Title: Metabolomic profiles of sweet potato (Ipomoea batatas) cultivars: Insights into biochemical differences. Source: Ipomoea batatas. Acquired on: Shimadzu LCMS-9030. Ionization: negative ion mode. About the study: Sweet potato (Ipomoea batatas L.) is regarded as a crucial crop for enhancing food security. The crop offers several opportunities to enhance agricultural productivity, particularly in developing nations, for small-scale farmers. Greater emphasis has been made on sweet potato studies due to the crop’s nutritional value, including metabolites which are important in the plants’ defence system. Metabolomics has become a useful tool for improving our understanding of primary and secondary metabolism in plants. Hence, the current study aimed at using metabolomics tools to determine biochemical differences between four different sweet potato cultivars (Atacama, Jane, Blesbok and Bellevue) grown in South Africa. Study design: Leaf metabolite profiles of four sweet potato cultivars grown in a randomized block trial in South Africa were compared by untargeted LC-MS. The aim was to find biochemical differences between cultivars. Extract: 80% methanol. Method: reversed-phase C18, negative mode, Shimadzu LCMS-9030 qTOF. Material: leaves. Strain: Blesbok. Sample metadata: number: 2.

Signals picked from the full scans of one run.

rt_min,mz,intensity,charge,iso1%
7.28,731.2653,2.5e3,-,-
7.28,596.0464,1.6e3,-,-
7.28,595.4862,1.4e3,-,-
7.28,648.2767,2.3e3,-,-
7.28,595.7982,1.2e3,-,-
7.28,580.1790,9.6e2,-,-
7.28,580.2362,8.3e2,-,-
7.29,423.1465,1.1e3,-,-
7.29,597.0655,9.4e2,-,-
7.29,596.1833,1.7e3,-,-
7.29,721.2580,1.3e3,-,-
7.29,596.8040,1.0e3,-,-
7.29,407.1485,8.6e2,-,-
7.29,561.1240,1.3e3,-,-
7.29,434.1838,8.9e2,-,-
7.29,783.2448,8.8e2,-,-
7.29,380.1499,8.3e2,-,-
7.29,732.2687,8.3e2,-,-
7.30,579.1941,2.1e3,-,-
7.30,580.1114,1.5e3,1,51
7.30,596.5708,1.1e3,-,-
7.30,581.4173,1.0e3,-,-
7.30,423.2265,8.7e2,-,-
7.30,580.0543,8.6e2,-,-
7.30,709.4827,3.3e3,-,-
7.30,719.2589,3.2e3,1,55
7.30,535.3866,2.3e3,1,45
7.30,595.6236,1.5e3,-,-
7.30,595.9867,1.3e3,-,-
7.30,580.4608,1.3e3,-,-
7.30,580.3965,1.0e3,-,-
7.30,659.3656,1.9e3,-,-
7.30,425.2701,1.9e3,-,-
7.30,406.1461,1.8e3,-,-
7.30,595.1323,1.1e3,-,-
7.30,725.3552,9.7e2,-,-
7.31,493.1362,2.2e3,-,-
7.31,375.1485,2.1e3,-,-
7.31,683.4670,1.9e3,1,43
7.31,384.9356,1.1e3,-,-
7.31,649.2759,1.0e3,-,-
7.31,442.2568,9.1e2,-,-
7.31,636.3709,8.5e2,-,-
7.31,396.8921,8.1e2,-,-
7.31,595.4654,3.0e3,-,-
7.31,711.4972,1.9e3,1,40
7.31,710.4864,1.7e3,-,-
7.31,661.4825,1.5e3,-,-
7.31,923.5235,1.4e3,-,-
7.31,445.1312,1.3e3,-,-
7.31,595.8268,1.2e3,-,-
7.31,799.2527,1.1e3,-,-
7.31,463.2477,8.8e2,-,-
7.31,328.9043,8.3e2,-,-
7.31,112.9853,2.1e3,-,-
7.31,595.1781,1.9e3,-,-
7.31,426.1520,1.9e3,-,-
7.31,567.2853,1.1e3,-,-
7.31,192.9286,9.7e2,-,-
7.31,599.4115,8.7e2,-,-
7.32,248.9607,2.0e3,-,-
7.32,705.4517,1.3e3,1,42
7.32,457.3729,1.1e3,-,-
7.32,464.1514,2.8e3,1,37
7.32,579.1339,2.0e3,-,-
7.32,132.9231,1.7e3,-,-
7.32,696.3709,1.2e3,-,-
7.32,579.7988,1.0e3,-,-
7.32,495.1325,1.0e3,-,-
7.32,399.1169,9.3e2,-,-
7.33,278.2208,3.0e3,-,-
7.33,265.1481,1.2e3,-,-
7.33,576.3317,1.2e3,-,-
7.33,629.1112,9.6e2,-,-
7.33,660.3676,8.4e2,-,-
7.33,452.9237,8.1e2,-,-
7.33,441.2533,2.6e3,-,-
7.33,658.3718,1.7e3,-,-
7.33,579.4114,1.2e3,-,-
7.33,654.3615,1.0e3,1,61
7.33,809.4997,2.9e3,1,56
7.33,316.9479,1.3e3,-,-
7.33,697.3746,8.5e2,-,-
7.34,596.4391,1.8e3,-,-
7.34,567.3506,1.7e3,-,-
7.34,117.9280,1.2e3,-,-
7.34,398.1149,2.5e3,-,-
7.34,579.1470,2.5e3,-,-
7.34,144.9231,2.1e3,-,-
7.34,579.5167,8.2e2,-,-
7.34,533.2892,1.2e3,-,-
7.34,323.1890,1.2e3,-,-
7.34,422.1433,9.9e2,-,-
7.35,595.1446,1.1e3,-,-
7.35,946.4882,9.2e2,-,-
7.36,435.2427,1.9e3,-,-
7.36,339.2002,9.3e2,-,-
7.36,659.4676,8.8e2,-,-
7.36,938.4572,8.7e2,-,-
7.36,948.4835,8.5e2,-,-
7.36,477.3876,1.6e3,-,-
7.36,612.2543,1.5e3,-,-
7.36,475.2629,1.5e3,-,-
7.36,479.2880,1.4e3,-,-
7.36,477.1286,1.0e3,-,-
7.36,680.2412,8.9e2,-,-
7.36,534.2383,8.3e2,-,-
7.37,506.3258,1.5e3,-,-
7.37,485.2792,1.4e3,-,-
7.37,481.3765,1.2e3,-,-
7.37,501.2244,2.2e3,1,31
7.37,477.4006,1.7e3,3,53
7.37,453.1990,1.3e3,-,-
7.37,476.5081,1.1e3,-,-
7.37,596.2399,1.0e3,2,50
7.37,476.7022,9.2e2,-,-
7.38,477.8154,9.6e2,-,-
7.38,476.6486,8.8e2,-,-
7.38,476.7404,8.3e2,2,77
7.38,445.3359,1.1e3,-,-
7.38,559.2032,9.6e2,-,-
7.38,445.4623,1.8e3,-,-
7.38,569.2126,9.9e2,-,-
7.39,134.8943,2.5e3,-,-
7.39,445.6780,2.0e3,-,-
7.39,481.3621,1.4e3,-,-
7.39,477.6887,1.2e3,-,-
7.39,503.1956,1.1e3,-,-
7.39,649.1998,1.0e3,-,-
7.39,477.4076,3.0e3,-,-
7.39,136.8915,1.0e3,-,-
7.39,492.0923,9.8e2,-,-
7.39,445.8199,8.8e2,-,-
7.39,200.8587,8.7e2,-,-
7.39,476.4917,8.3e2,-,-
7.39,582.2122,8.2e2,-,-
7.39,445.5889,1.3e3,-,-
7.39,445.8685,1.3e3,-,-
7.39,481.4888,1.0e3,-,-
7.39,945.5083,9.6e2,-,-
7.40,476.8154,1.5e3,3,91
7.40,445.1985,1.0e3,-,-
7.40,445.4349,8.6e2,-,-
7.40,577.2072,2.7e3,-,-
7.40,445.8523,1.6e3,-,-
7.40,445.6515,1.2e3,-,-
7.40,446.9212,9.0e2,-,-
7.40,446.4482,8.2e2,-,-
7.41,482.4073,2.5e3,-,-
7.41,579.1882,2.5e3,-,-
7.41,599.1709,1.5e3,-,-
7.41,481.9466,1.4e3,-,-
7.41,446.0355,1.4e3,-,-
7.41,600.1648,1.1e3,-,-
7.41,482.0343,1.0e3,-,-
7.41,635.1918,8.8e2,-,-
7.41,477.8390,8.6e2,-,-
7.41,477.1260,1.4e3,-,-
7.41,539.2166,8.8e2,-,-
7.41,481.5999,8.3e2,-,-
7.41,446.9715,8.3e2,-,-
7.41,408.2247,1.9e3,-,-
7.41,481.6251,1.6e3,-,-
7.41,585.1549,1.1e3,-,-
7.41,880.4857,1.0e3,-,-
7.41,482.8290,8.2e2,3,78
7.42,481.9391,1.2e3,-,-
7.42,578.2080,1.0e3,-,-
7.42,586.1620,9.6e2,-,-
7.42,482.8024,9.5e2,-,-
7.42,447.5819,9.4e2,-,-
7.42,481.5086,2.1e3,3,65
7.42,595.1733,2.0e3,-,-
7.42,879.4825,1.8e3,-,-
7.42,944.5038,1.6e3,-,-
7.42,446.4947,1.4e3,-,-
7.42,980.5270,1.4e3,-,-
7.42,446.6975,1.3e3,-,-
7.42,445.7425,1.1e3,3,128
7.42,986.5096,1.1e3,-,-
7.42,579.4230,1.1e3,-,-
7.42,445.6358,1.0e3,-,-
7.42,528.1590,9.7e2,-,-
7.42,446.8956,8.9e2,-,-
7.42,482.9215,8.8e2,-,-
7.43,913.4641,2.7e3,-,-
7.43,445.7586,1.9e3,-,-
7.43,959.5487,1.7e3,-,-
7.43,446.8035,1.4e3,1,33
7.43,445.6192,1.1e3,-,-
7.43,482.5939,1.0e3,2,83
7.43,447.0018,8.6e2,-,-
7.43,446.6260,2.2e3,-,-
7.43,482.0097,2.1e3,-,-
7.43,481.7251,1.9e3,3,53
7.43,446.7460,1.6e3,-,-
7.43,481.7630,1.5e3,-,-
7.43,445.5986,1.5e3,3,52
7.43,482.8560,1.1e3,3,67
7.43,928.5079,8.4e2,-,-
7.43,922.5212,8.3e2,-,-
7.43,953.5661,8.3e2,-,-
7.44,446.3732,2.2e3,-,-
7.44,985.5057,2.0e3,-,-
7.44,446.1713,1.6e3,-,-
7.44,446.5469,1.2e3,-,-
7.44,446.4207,1.1e3,-,-
7.44,565.1940,9.7e2,-,-
7.44,433.3627,8.7e2,-,-
7.44,477.1393,8.6e2,-,-
7.44,445.8276,2.6e3,-,-
7.44,481.8734,2.0e3,-,-
7.44,445.6832,2.0e3,3,75
7.44,446.5220,1.8e3,-,-
7.44,481.6137,1.7e3,-,-
7.44,915.5008,1.6e3,-,-
7.44,482.7771,1.3e3,1,39
7.44,477.4282,1.1e3,-,-
7.44,482.5654,1.1e3,-,-
7.44,481.5742,9.6e2,-,-
7.44,445.4505,9.3e2,-,-
7.44,482.8870,8.4e2,-,-
7.44,564.1364,1.9e3,-,-
7.44,446.6722,1.6e3,2,60
7.44,481.6635,1.5e3,3,127
7.44,914.4676,1.3e3,-,-
7.44,482.7500,1.1e3,-,-
7.44,597.1774,1.0e3,-,-
7.45,958.5457,3.0e3,-,-
7.45,927.5033,1.6e3,-,-
7.45,555.5178,1.1e3,-,-
7.45,445.8689,1.0e3,-,-
7.45,892.4852,2.1e3,1,41
7.45,445.5732,1.5e3,-,-
7.45,482.6750,1.3e3,-,-
7.45,447.0691,1.0e3,-,-
7.45,566.1356,9.3e2,-,-
7.45,445.7113,8.8e2,-,-
7.45,481.8892,1.8e3,-,-
7.45,555.4002,1.5e3,-,-
7.45,481.6247,1.3e3,-,-
7.45,543.1674,1.2e3,-,-
7.46,445.9908,2.0e3,-,-
7.46,446.7740,1.4e3,-,-
7.46,481.9135,1.4e3,-,-
7.46,556.8601,1.1e3,-,-
7.46,482.0378,1.0e3,-,-
7.46,578.2044,1.0e3,-,-
7.46,447.2039,8.4e2,-,-
7.46,547.1655,2.9e3,-,-
7.46,606.2447,1.8e3,-,-
7.46,446.7217,1.5e3,-,-
7.46,481.7811,1.4e3,-,-
7.46,446.8373,1.2e3,-,-
7.46,482.4915,1.1e3,3,91
7.46,482.4591,9.2e2,-,-
7.46,482.6195,8.6e2,-,-
7.47,555.7814,2.6e3,-,-
7.47,481.8022,1.6e3,3,81
7.47,555.8454,1.3e3,-,-
7.47,446.5719,1.2e3,-,-
7.47,556.0640,1.1e3,-,-
7.47,447.0359,1.0e3,-,-
7.47,447.0988,1.0e3,-,-
7.47,446.0668,9.1e2,-,-
7.47,586.1661,8.5e2,-,-
7.47,445.5458,1.6e3,-,-
7.47,445.7893,1.2e3,-,-
7.47,557.4477,1.1e3,-,-
7.47,556.4929,1.1e3,2,81
7.47,481.9840,1.1e3,2,80
7.47,482.1715,1.0e3,-,-
7.47,565.1399,9.5e2,-,-
7.47,557.3925,9.2e2,-,-
7.47,481.8971,2.1e3,-,-
7.47,543.2142,1.6e3,-,-
7.47,446.0356,1.1e3,-,-
7.47,447.3286,1.1e3,-,-
7.47,446.0985,9.8e2,-,-
7.47,445.7740,8.3e2,-,-
7.48,446.3749,2.6e3,1,42
7.48,595.1776,1.6e3,-,-
7.48,556.8079,1.5e3,-,-
7.48,559.2915,1.5e3,-,-
7.48,555.9047,1.0e3,-,-
7.48,595.4541,8.6e2,-,-
7.48,556.5314,1.7e3,-,-
7.48,555.6106,1.3e3,3,111
7.48,556.7212,1.1e3,2,62
7.48,555.5064,9.0e2,-,-
7.48,555.6948,1.6e3,-,-
7.48,446.6001,1.5e3,-,-
7.48,556.0970,1.4e3,-,-
7.48,555.5808,1.3e3,-,-
7.48,481.5443,1.2e3,-,-
7.48,695.2120,1.1e3,-,-
7.48,445.1726,1.0e3,-,-
7.48,446.8670,9.7e2,-,-
7.48,556.8348,9.1e2,-,-
7.48,447.6097,8.5e2,-,-
7.48,556.9171,8.4e2,-,-
7.48,483.1281,8.4e2,-,-
7.49,556.2042,2.0e3,-,-
7.49,555.8577,2.0e3,-,-
7.49,445.9177,1.5e3,-,-
7.49,445.7597,1.4e3,-,-
7.49,482.0115,1.4e3,-,-
7.49,556.0199,1.2e3,-,-
7.49,556.7771,1.2e3,3,81
7.49,481.6304,1.1e3,-,-
7.49,555.8206,1.1e3,-,-
7.49,555.7238,1.0e3,2,99
7.49,477.3960,9.2e2,-,-
7.49,556.9406,1.8e3,-,-
7.49,445.6208,1.7e3,-,-
7.49,445.9613,1.6e3,-,-
7.49,555.9543,1.5e3,-,-
7.49,446.5719,1.2e3,-,-
7.49,557.0736,1.1e3,-,-
7.50,445.9485,1.3e3,-,-
7.50,556.6899,9.9e2,-,-
7.50,433.3497,9.0e2,-,-
7.50,555.5371,2.3e3,-,-
7.50,446.3894,2.1e3,-,-
7.50,445.6043,2.1e3,-,-
7.50,879.4103,1.9e3,-,-
7.50,556.9518,1.3e3,-,-
7.50,481.8623,1.1e3,-,-
7.50,445.5110,1.1e3,-,-
7.50,447.1458,8.8e2,-,-
7.50,482.0593,8.4e2,-,-
7.50,476.4006,2.0e3,-,-
7.50,446.1711,1.6e3,-,-
7.50,482.7008,1.4e3,-,-
7.50,557.0333,1.1e3,-,-
7.50,450.2674,8.9e2,-,-
7.50,482.3525,8.8e2,-,-
7.51,445.6513,1.1e3,-,-
7.51,556.5689,9.0e2,-,-
7.51,481.7341,1.7e3,-,-
7.51,555.9962,1.3e3,-,-
7.51,481.6024,1.1e3,-,-
7.51,555.7740,8.4e2,-,-
7.51,445.4024,1.8e3,-,-
7.51,481.9647,1.2e3,-,-
7.51,445.7426,1.1e3,-,-
7.51,445.8513,1.0e3,-,-
7.51,482.2222,1.0e3,-,-
7.51,655.2113,8.9e2,-,-
7.52,446.6474,1.3e3,-,-
7.52,556.7475,1.3e3,-,-
7.52,446.1450,1.1e3,-,-
7.52,421.2328,9.3e2,-,-
7.52,278.1570,9.1e2,-,-
7.52,481.6197,8.3e2,3,135
7.52,556.8890,1.2e3,-,-
7.52,445.7124,1.1e3,-,-
7.53,445.6758,1.5e3,3,64
7.53,899.3875,9.2e2,-,-
7.53,481.4881,2.4e3,-,-
7.53,555.5307,1.8e3,-,-
7.53,445.5285,1.3e3,-,-
7.53,482.1483,8.4e2,-,-
7.53,624.2769,2.0e3,1,46
7.53,557.4164,1.4e3,-,-
7.53,445.8696,1.4e3,3,73
7.53,555.2340,9.7e2,-,-
7.53,557.1652,9.3e2,-,-
7.54,445.7278,1.5e3,-,-
7.54,445.8456,1.2e3,-,-
7.54,481.4683,1.0e3,-,-
7.54,481.5206,9.9e2,-,-
7.54,556.2466,9.6e2,-,-
7.54,445.4351,9.4e2,-,-
7.54,482.0775,8.2e2,-,-
7.54,445.5621,1.4e3,-,-
7.54,555.6716,9.1e2,-,-
7.54,527.3029,8.3e2,-,-
7.54,555.0909,1.3e3,-,-
7.55,445.7994,2.0e3,-,-
7.55,445.4811,9.5e2,-,-
7.55,446.3667,2.8e3,-,-
7.55,556.1989,1.5e3,-,-
7.55,556.0678,1.2e3,-,-
7.56,353.2491,2.2e3,1,35
7.56,557.4044,1.2e3,-,-
7.56,555.6065,9.9e2,-,-
7.56,555.8747,9.8e2,-,-
7.56,556.4406,2.1e3,-,-
7.56,555.5473,1.2e3,-,-
7.56,367.2642,1.1e3,-,-
7.56,445.7695,1.0e3,-,-
7.57,556.2094,1.4e3,-,-
7.57,447.4983,8.4e2,-,-
7.57,691.2606,1.1e3,-,-
7.57,637.2595,8.4e2,-,-
7.57,556.1693,1.4e3,-,-
7.57,445.8943,1.2e3,-,-
7.57,445.8154,1.0e3,-,-
7.57,557.1943,8.6e2,-,-
